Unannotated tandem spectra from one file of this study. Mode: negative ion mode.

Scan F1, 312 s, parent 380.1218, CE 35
strong (>30%): 134.047 260.873 345.991 362.110 364.002
medium (5-30%): 186.856 299.947 300.947 360.816 363.018

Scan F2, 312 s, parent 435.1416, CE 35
strong (>30%): 175.024 238.891 240.886 254.981 259.108 355.088
medium (5-30%): 336.846 389.034 417.130 417.977

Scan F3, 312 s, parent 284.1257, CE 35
strong (>30%): 267.098
medium (5-30%): 268.102
weak (<5%): 145.061 216.027 239.952 240.976 241.119 247.838

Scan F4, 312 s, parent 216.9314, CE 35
strong (>30%): 96.928

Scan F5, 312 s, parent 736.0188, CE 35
strong (>30%): 483.014
medium (5-30%): 230.012 484.018 637.760
weak (<5%): 505.841 638.751 638.898

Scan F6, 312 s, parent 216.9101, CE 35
strong (>30%): 96.938

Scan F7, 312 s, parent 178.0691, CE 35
strong (>30%): 134.055

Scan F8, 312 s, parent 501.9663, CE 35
strong (>30%): 247.839 403.997
medium (5-30%): 248.847 405.000 405.028 421.754
weak (<5%): 360.816 390.118 457.093 472.034

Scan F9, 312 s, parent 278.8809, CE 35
strong (>30%): 232.840

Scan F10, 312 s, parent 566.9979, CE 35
strong (>30%): 230.012 349.962 371.944
medium (5-30%): 216.909 231.016 313.995 447.048 469.068 469.909 520.962

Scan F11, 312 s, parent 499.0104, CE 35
strong (>30%): 230.012 419.023
medium (5-30%): 150.056 231.016 246.008 418.892 420.026
weak (<5%): 378.080 419.736 419.939

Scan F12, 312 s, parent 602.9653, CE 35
strong (>30%): 230.012 349.962 483.014
medium (5-30%): 349.017 350.055 350.965 484.018 505.844
weak (<5%): 231.016 504.708

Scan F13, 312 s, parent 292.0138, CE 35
strong (>30%): 96.960 263.862
medium (5-30%): 194.041 213.071 213.084 235.100 247.099 247.116 248.962 263.880

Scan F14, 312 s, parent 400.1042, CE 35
strong (>30%): 320.776
medium (5-30%): 171.006 302.135
weak (<5%): 245.042 301.942 319.780 321.932 356.796 381.926 383.110

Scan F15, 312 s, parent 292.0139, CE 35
strong (>30%): 213.071 235.100 247.100 248.963 263.862 263.880
medium (5-30%): 194.041 213.084 247.116 247.903

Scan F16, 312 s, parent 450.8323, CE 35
strong (>30%): 330.869
medium (5-30%): 352.853
weak (<5%): 232.893 331.869 370.785 432.134

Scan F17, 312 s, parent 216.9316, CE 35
strong (>30%): 96.911

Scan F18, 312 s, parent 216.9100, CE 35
strong (>30%): 97.035

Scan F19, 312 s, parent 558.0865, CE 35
strong (>30%): 230.012
medium (5-30%): 231.016
weak (<5%): 438.050 478.703 512.678 522.824 522.963 539.989

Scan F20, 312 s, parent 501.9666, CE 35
strong (>30%): 247.839 350.785 403.998 421.885
medium (5-30%): 230.013 270.828 351.057 405.001 405.029 422.882

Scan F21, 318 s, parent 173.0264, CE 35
strong (>30%): 111.031 128.978
weak (<5%): 84.996

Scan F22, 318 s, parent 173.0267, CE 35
strong (>30%): 111.082 128.996
weak (<5%): 85.048

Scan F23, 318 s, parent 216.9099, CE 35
strong (>30%): 137.021 173.983 190.044
medium (5-30%): 121.027 136.038 136.937 170.018 172.988 198.904 199.093

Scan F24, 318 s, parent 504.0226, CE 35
strong (>30%): 398.030 423.745
medium (5-30%): 264.009 285.978 314.010 354.040 384.760 399.032 424.745
weak (<5%): 407.156

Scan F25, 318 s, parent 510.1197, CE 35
strong (>30%): 230.012 389.770
medium (5-30%): 344.924 365.927 390.771 412.760 427.901 429.897 464.017 465.980

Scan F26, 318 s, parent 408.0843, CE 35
strong (>30%): 230.012 232.874 272.957 389.147 390.150 391.846
medium (5-30%): 193.035 362.911 364.026 389.182

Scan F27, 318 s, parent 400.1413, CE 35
strong (>30%): 320.806
medium (5-30%): 302.164 337.968 381.961
weak (<5%): 171.022 238.913 301.970 319.809 321.962 382.968

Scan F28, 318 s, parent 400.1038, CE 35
strong (>30%): 320.776
medium (5-30%): 175.025 224.056 232.874 279.098 280.102 302.135 353.920 356.045 357.055

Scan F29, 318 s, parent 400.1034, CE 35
strong (>30%): 320.776
medium (5-30%): 175.024 224.056 232.874 258.007 279.098 280.028 280.101 302.135 371.156

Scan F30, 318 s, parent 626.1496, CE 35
strong (>30%): 230.012 461.033
medium (5-30%): 231.016 309.969 527.826
weak (<5%): 349.962 450.894 462.036 527.680 528.691

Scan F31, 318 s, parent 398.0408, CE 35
strong (>30%): 171.006 238.891 247.839 254.856 279.098 351.942 380.892
medium (5-30%): 318.781 318.945 381.119

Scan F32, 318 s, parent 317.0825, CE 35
strong (>30%): 113.035 175.041
medium (5-30%): 85.037 95.023 141.033 196.904 298.169 298.854
weak (<5%): 236.874 301.111

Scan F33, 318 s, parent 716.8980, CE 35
strong (>30%): 463.894 596.947
medium (5-30%): 464.897 485.876 565.833 597.950 618.929
weak (<5%): 232.875 312.831 636.756

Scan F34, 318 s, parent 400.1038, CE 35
strong (>30%): 320.776
medium (5-30%): 175.024 232.874 274.949 279.098 357.054 371.971 382.732 382.986
weak (<5%): 280.102

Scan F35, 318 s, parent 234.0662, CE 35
strong (>30%): 128.046 162.037
medium (5-30%): 152.931 154.927 171.081 216.993
weak (<5%): 96.968 105.010 129.049 163.041

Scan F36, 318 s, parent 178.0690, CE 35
strong (>30%): 134.022
weak (<5%): 134.979

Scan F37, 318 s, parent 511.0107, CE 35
strong (>30%): 258.007
medium (5-30%): 230.012 259.011 390.771 391.766 412.759
weak (<5%): 178.050 232.874 352.823 430.762

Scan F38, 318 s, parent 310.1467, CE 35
strong (>30%): 178.032
weak (<5%): 178.985

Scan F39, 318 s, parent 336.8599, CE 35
strong (>30%): 216.915

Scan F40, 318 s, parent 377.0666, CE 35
strong (>30%): 330.963 332.926 333.807
medium (5-30%): 230.013 254.856 256.851 297.948 331.955 332.799 359.098

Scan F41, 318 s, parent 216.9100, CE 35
strong (>30%): 96.916

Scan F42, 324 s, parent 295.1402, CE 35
strong (>30%): 111.045 129.055 203.092
medium (5-30%): 96.960 124.007 145.061 213.077 248.846 250.969 276.054

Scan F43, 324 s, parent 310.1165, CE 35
strong (>30%): 178.099
medium (5-30%): 179.001

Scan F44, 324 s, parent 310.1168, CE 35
strong (>30%): 178.014
weak (<5%): 178.980 179.150

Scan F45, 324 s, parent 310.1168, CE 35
strong (>30%): 177.999
weak (<5%): 133.019 179.058 179.066

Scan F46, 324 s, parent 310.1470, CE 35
strong (>30%): 178.056
weak (<5%): 179.002 179.046

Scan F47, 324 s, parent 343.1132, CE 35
strong (>30%): 245.864 262.854
medium (5-30%): 96.967 168.044 223.011 243.866 244.865 252.864 263.856 298.852

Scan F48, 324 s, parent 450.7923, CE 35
strong (>30%): 330.845
medium (5-30%): 352.763
weak (<5%): 331.846

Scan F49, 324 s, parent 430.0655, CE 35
strong (>30%): 225.064 310.115
medium (5-30%): 234.869 254.856 298.022 311.993 349.802 385.767 385.987 412.182

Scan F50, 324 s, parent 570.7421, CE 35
strong (>30%): 472.703
weak (<5%): 473.812

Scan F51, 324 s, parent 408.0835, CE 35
strong (>30%): 272.957 389.146 390.150
medium (5-30%): 227.997 230.012 232.874 287.984 331.975 391.014 391.845

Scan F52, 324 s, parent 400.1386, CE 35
strong (>30%): 254.877 302.161 320.803
medium (5-30%): 171.020 267.991 301.969 302.973 303.055 382.024 383.018

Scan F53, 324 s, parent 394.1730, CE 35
strong (>30%): 175.041
medium (5-30%): 113.034 218.123 247.862 248.870 274.850
weak (<5%): 272.854 273.853 303.802 377.030

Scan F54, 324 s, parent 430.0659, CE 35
strong (>30%): 234.869 310.115
medium (5-30%): 225.064 232.874 254.856 298.023 311.993 349.802 385.769 385.987

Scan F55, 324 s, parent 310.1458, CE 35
strong (>30%): 178.090
medium (5-30%): 133.028
weak (<5%): 179.094 220.105

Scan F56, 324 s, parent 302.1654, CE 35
strong (>30%): 284.152
medium (5-30%): 267.124 285.156
weak (<5%): 256.876 257.977

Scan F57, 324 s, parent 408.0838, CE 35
strong (>30%): 230.012 272.957 287.984 389.147 391.846
medium (5-30%): 227.997 232.874 251.994 256.975 327.897

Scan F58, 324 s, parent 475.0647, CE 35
strong (>30%): 235.072 270.829 355.022 355.114 376.802
medium (5-30%): 243.844 265.083 272.823 374.806 385.032

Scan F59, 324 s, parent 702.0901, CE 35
strong (>30%): 604.120
medium (5-30%): 605.123
weak (<5%): 230.012 387.909 498.979 603.807

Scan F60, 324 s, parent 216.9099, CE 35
strong (>30%): 96.870

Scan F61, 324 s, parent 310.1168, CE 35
strong (>30%): 178.062
weak (<5%): 179.122

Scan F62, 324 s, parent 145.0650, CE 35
strong (>30%): 83.058 101.071
medium (5-30%): 127.052
weak (<5%): 81.042 84.062 100.943 127.063

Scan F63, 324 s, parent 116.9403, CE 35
strong (>30%): 73.037
medium (5-30%): 59.020 71.021 71.057 74.032 87.053 98.034 99.018

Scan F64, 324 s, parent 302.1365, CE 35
strong (>30%): 284.125
medium (5-30%): 267.098 285.128

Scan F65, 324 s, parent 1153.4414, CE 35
strong (>30%): 1123.427 1124.430 1135.427
medium (5-30%): 1105.417 1106.414 1136.425
weak (<5%): 880.342 910.354 1107.403 1117.416

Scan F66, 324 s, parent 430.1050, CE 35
strong (>30%): 310.144
medium (5-30%): 298.050 311.147 349.834 369.127 384.074 385.804
weak (<5%): 254.879 387.053 412.794

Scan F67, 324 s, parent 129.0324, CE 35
strong (>30%): 85.038
weak (<5%): 86.041

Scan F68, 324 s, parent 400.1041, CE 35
strong (>30%): 171.006 254.856 302.135 320.776
medium (5-30%): 267.969 303.029 303.138 310.115 381.991 382.986

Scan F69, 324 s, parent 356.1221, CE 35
strong (>30%): 206.068 222.099 338.044
medium (5-30%): 207.072 236.078 266.089 311.057 312.060 312.131 338.110

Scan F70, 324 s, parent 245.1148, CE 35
strong (>30%): 227.103
medium (5-30%): 228.107
weak (<5%): 164.895 180.882 181.879 200.985

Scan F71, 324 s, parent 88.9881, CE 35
strong (>30%): 60.993

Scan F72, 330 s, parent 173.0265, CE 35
strong (>30%): 110.976 129.004
weak (<5%): 85.111 130.048 155.050

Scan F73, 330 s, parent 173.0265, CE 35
strong (>30%): 111.047 128.979
weak (<5%): 85.089 130.012 155.170

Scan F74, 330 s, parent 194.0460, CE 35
strong (>30%): 99.987
weak (<5%): 97.033 97.095 149.975

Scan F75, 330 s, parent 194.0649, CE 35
strong (>30%): 99.990
weak (<5%): 97.001 97.019 100.900

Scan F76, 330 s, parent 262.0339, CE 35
strong (>30%): 194.046
medium (5-30%): 145.061 195.049 208.882 216.027
weak (<5%): 172.940 172.991 179.882 181.879 216.896

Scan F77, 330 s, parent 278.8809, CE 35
strong (>30%): 232.935

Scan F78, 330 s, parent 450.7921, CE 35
strong (>30%): 330.836
medium (5-30%): 352.757

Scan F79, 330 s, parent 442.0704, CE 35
strong (>30%): 273.016 323.048
medium (5-30%): 247.860 311.152 323.004 343.841 352.854 397.191 413.778 424.138

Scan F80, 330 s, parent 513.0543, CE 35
strong (>30%): 230.012 260.873 393.104 414.759
medium (5-30%): 308.961 394.990 415.012 415.084 433.919 468.013

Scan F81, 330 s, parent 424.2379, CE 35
strong (>30%): 113.034 175.040 248.188 249.030 362.803 378.796 406.162 406.224
medium (5-30%): 248.009 406.780

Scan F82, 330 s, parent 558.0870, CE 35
strong (>30%): 230.012
medium (5-30%): 223.896 231.016 247.839 309.971 354.969 371.971 478.704 512.678
weak (<5%): 478.933

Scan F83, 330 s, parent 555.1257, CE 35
strong (>30%): 457.157
medium (5-30%): 396.787 458.160
weak (<5%): 351.941 412.759 435.986 456.797 458.081 476.070 510.970

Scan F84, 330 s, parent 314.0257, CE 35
strong (>30%): 96.969
medium (5-30%): 193.992 194.064
weak (<5%): 195.068 216.918 216.931 224.923 267.995 295.158 296.881

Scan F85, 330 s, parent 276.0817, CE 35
strong (>30%): 162.038
weak (<5%): 127.125 134.050 147.062 163.042 196.904 233.177

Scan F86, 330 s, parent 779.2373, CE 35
strong (>30%): 308.077 488.140 628.172
medium (5-30%): 489.144 548.674 628.631
weak (<5%): 470.151 547.811 629.175 698.730

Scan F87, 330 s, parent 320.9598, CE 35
strong (>30%): 222.991
medium (5-30%): 223.995 274.825
weak (<5%): 96.960 176.916 208.937 240.849 241.850 302.051

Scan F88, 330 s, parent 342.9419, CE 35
strong (>30%): 222.991
medium (5-30%): 96.960 113.024 223.995 243.844 244.842 245.842 249.895 262.831 324.120

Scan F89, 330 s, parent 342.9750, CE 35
strong (>30%): 223.013
medium (5-30%): 96.970 113.036 166.067 224.017 245.867 249.920 262.857 298.968 324.151

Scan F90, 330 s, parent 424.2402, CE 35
strong (>30%): 175.043 248.191 406.227
medium (5-30%): 113.037 249.195 407.230
weak (<5%): 129.033 157.031 176.047 406.165

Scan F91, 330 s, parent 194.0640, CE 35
strong (>30%): 100.012
medium (5-30%): 96.968
weak (<5%): 93.042 101.016 150.069

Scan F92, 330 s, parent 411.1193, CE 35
strong (>30%): 194.062
medium (5-30%): 195.067 216.048 291.087
weak (<5%): 216.917 217.051 268.857 292.089 313.047 336.078

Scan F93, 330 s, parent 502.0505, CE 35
strong (>30%): 382.100
medium (5-30%): 270.828 350.785 351.056 383.103 421.885 422.882 484.038
weak (<5%): 386.038 459.831

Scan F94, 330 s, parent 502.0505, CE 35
strong (>30%): 382.100
medium (5-30%): 383.103 484.038
weak (<5%): 270.828 350.785 381.994 386.038 421.752 421.885

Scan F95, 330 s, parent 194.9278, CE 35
strong (>30%): 96.979

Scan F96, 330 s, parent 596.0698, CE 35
strong (>30%): 230.012 251.995 365.927 420.037 433.153
medium (5-30%): 428.026 434.157 445.884 498.085 498.978

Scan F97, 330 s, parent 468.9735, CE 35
strong (>30%): 222.991
medium (5-30%): 370.794
weak (<5%): 223.995 368.796 371.795 388.783 389.771 433.063

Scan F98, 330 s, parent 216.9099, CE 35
strong (>30%): 96.967

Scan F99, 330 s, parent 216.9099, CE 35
strong (>30%): 96.921

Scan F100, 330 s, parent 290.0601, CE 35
strong (>30%): 210.095 229.037 245.033
medium (5-30%): 211.098 223.011 230.041 273.031
weak (<5%): 149.073 216.028 253.906

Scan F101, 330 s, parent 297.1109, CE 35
strong (>30%): 165.055
medium (5-30%): 108.028
weak (<5%): 145.073 166.059 207.070 238.921 250.868 253.105 253.923 278.936

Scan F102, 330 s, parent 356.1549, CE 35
strong (>30%): 206.087 222.120 338.075
medium (5-30%): 236.100 258.873 266.114 311.086 312.089 338.142 339.079

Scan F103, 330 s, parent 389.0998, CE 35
strong (>30%): 194.045 247.839
medium (5-30%): 195.049 268.833 308.799 371.914
weak (<5%): 259.039 270.007 287.075 358.877

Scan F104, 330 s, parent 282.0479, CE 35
strong (>30%): 162.023
weak (<5%): 78.986 96.960 153.005 161.986 163.026 213.887 236.867 237.122 263.101

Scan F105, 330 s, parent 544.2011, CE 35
strong (>30%): 424.240
medium (5-30%): 425.243
weak (<5%): 349.964 424.758 447.091 463.747 464.752 525.808

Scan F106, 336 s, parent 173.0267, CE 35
strong (>30%): 111.073 129.035
weak (<5%): 85.033 129.990 130.001

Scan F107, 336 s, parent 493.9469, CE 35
strong (>30%): 325.903 433.924
medium (5-30%): 209.892 283.893 343.914 374.805 395.044 396.788 434.928 475.147

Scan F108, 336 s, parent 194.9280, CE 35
strong (>30%): 96.869
weak (<5%): 100.076

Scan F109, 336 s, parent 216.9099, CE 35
strong (>30%): 137.110 172.148 173.080 198.005 198.188 199.025
medium (5-30%): 136.968 155.183 187.042 199.081

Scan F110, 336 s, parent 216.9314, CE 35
strong (>30%): 137.052 199.071
medium (5-30%): 136.908 140.086 172.025 173.057 179.037 198.032 198.065 199.036

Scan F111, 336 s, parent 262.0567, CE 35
strong (>30%): 194.062
medium (5-30%): 145.073 179.897 181.894 195.066 208.900 216.046 216.915
weak (<5%): 96.967 245.114

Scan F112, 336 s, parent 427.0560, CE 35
strong (>30%): 232.874 329.087
medium (5-30%): 251.113 297.937 336.880 338.088 380.887 383.028 383.078 384.151

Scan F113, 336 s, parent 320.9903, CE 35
strong (>30%): 223.013
medium (5-30%): 224.016 274.851
weak (<5%): 96.969 176.934 208.957 240.872 241.873 263.129 283.969

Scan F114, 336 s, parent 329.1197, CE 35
strong (>30%): 113.035 175.041
medium (5-30%): 95.023 248.870 311.106
weak (<5%): 99.018 103.013 114.038 153.070 157.029

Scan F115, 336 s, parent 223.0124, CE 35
strong (>30%): 80.972 96.968 113.034 141.031 143.047 178.981
medium (5-30%): 87.052 97.037 115.013 129.030

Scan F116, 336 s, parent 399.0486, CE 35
strong (>30%): 279.098
medium (5-30%): 171.006 280.102 318.781 381.038
weak (<5%): 145.061 245.043 344.797 368.849 380.891

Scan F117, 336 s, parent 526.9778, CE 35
strong (>30%): 230.012
medium (5-30%): 231.016 330.966 331.929 348.977
weak (<5%): 150.056 227.997 329.960 406.742 446.735

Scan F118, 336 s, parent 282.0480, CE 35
strong (>30%): 162.019
medium (5-30%): 161.983
weak (<5%): 78.984 125.870 153.001 163.023 213.882 236.861 263.094 263.112
